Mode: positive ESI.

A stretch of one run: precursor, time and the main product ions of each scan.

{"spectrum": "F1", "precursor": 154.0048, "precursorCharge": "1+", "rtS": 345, "masses": [86.0284,90.0192,95.0602,100.9549,109.0765,112.9661,130.9758,130.9885,136.0766,136.0864], "heights": [37.9,55.1,64.5,47.1,60.4,54.6,36.5,67.7,49.0,100.0]}

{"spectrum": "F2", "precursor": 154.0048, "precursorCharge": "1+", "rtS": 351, "masses": [95.0602,99.8785,109.0757,112.0862,130.9886,131.0215,136.0869], "heights": [99.1,50.6,83.0,59.1,100.0,55.0,66.6]}

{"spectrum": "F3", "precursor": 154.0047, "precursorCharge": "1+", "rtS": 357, "masses": [83.0606,95.0602,112.9662,130.9890,136.0761,136.0865,150.1246], "heights": [29.6,26.2,37.7,32.4,30.0,100.0,27.1]}

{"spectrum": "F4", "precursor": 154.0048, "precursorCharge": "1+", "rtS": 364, "masses": [90.0195,95.0602,99.0243,109.0760,112.9665,126.8601,130.9887,136.0858], "heights": [67.9,88.6,58.9,61.6,65.7,60.2,100.0,67.0]}

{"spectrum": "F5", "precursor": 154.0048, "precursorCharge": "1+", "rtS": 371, "masses": [92.9509,98.9273,109.0762,112.0868,112.9783,130.9887,136.0761,136.0863], "heights": [34.4,43.1,55.4,68.4,67.6,100.0,51.3,97.4]}

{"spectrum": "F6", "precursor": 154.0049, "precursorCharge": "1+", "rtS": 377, "masses": [109.0751,112.0865,112.9664,112.9782,130.9886,135.1267,136.0871], "heights": [63.7,85.1,100.0,59.5,66.6,50.4,78.2]}

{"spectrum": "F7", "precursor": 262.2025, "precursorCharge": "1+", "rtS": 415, "masses": [90.9765,136.0616,220.9336,262.2019], "heights": [25.0,35.4,1.7,100.0]}

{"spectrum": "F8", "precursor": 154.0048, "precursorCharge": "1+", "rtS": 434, "masses": [81.0142,90.0194,95.0603,112.0500,112.0872,112.9662,113.0341,130.9777,136.0864], "heights": [40.4,36.5,100.0,37.2,42.1,35.4,27.4,29.2,54.2]}

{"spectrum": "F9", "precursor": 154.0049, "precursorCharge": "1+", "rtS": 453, "masses": [95.0604,109.0757,109.1005,112.0502,112.0863,136.0862], "heights": [100.0,79.1,48.3,54.2,56.1,66.5]}

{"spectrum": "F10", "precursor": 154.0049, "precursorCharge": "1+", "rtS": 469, "masses": [95.0603,109.0758,112.0498,112.0866,136.0865], "heights": [55.6,49.5,27.1,100.0,59.6]}

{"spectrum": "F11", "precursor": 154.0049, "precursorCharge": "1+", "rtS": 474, "masses": [80.0680,95.0600,112.0864,136.0864], "heights": [44.2,55.4,49.5,100.0]}

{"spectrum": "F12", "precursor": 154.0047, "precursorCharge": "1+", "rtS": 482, "masses": [90.0195,95.0602,112.0754,112.0864,130.9892,136.0868], "heights": [31.1,93.7,27.0,46.8,33.3,100.0]}

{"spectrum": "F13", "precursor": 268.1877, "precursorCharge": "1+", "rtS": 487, "masses": [90.9765,250.1507,250.1771,268.1873], "heights": [10.6,2.9,88.6,100.0]}

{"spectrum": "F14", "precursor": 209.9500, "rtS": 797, "masses": [84.9596,85.9632,86.9556,86.9637,104.9661,104.9744,122.9766,122.9850,127.9819,127.9905,144.9998,145.9738,145.9914,146.0016,146.0297,168.0760,192.1012,208.0140], "heights": [41.5,15.5,100.0,61.4,17.3,12.6,5.5,5.3,21.9,11.6,14.5,7.6,31.6,18.6,38.2,12.7,12.9,6.8]}
